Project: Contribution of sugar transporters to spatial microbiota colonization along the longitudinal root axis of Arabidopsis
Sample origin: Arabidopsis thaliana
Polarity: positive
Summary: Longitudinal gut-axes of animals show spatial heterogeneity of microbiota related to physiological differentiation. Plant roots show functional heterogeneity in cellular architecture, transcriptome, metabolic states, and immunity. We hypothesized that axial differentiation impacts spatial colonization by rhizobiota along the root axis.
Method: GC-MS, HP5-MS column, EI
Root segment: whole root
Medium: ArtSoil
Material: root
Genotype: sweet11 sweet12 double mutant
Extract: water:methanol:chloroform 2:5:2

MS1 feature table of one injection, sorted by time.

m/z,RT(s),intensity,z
114.0,731,7.5e3,-
72.1,731,7.4e3,-
203.1,731,5.3e3,-
216.0,731,3.7e3,-
116.0,731,3.7e3,-
321.1,731,3.7e3,-
244.1,731,3.3e3,-
112.0,731,3.3e3,-
99.0,731,2.9e3,-
186.0,731,2.9e3,-
154.0,731,2.6e3,-
141.0,731,2.5e3,-
363.2,731,2.4e4,1
258.1,731,1.9e4,1
320.1,731,9.6e3,-
274.1,731,9.1e3,1
115.1,731,8.3e3,-
117.0,731,6.8e3,-
113.0,731,6.5e3,-
202.1,731,5.9e3,-
214.0,731,4.8e3,-
155.1,731,4.1e3,-
189.0,731,3.3e3,-
61.0,731,3.2e3,-
135.0,731,2.9e3,-
190.1,731,2.9e3,-
119.0,731,2.6e3,-
217.1,731,1.3e4,-
255.1,732,3.3e3,-
146.1,732,3.8e3,-
188.1,733,7.2e3,-
98.0,733,5.7e3,-
193.0,733,5.1e3,1
282.1,733,3.4e3,-
262.1,734,1.8e4,1
267.1,734,1.1e4,1
223.1,734,8.3e3,1
81.1,736,9.0e3,-
62.0,736,5.5e3,-
91.0,736,4.6e3,-
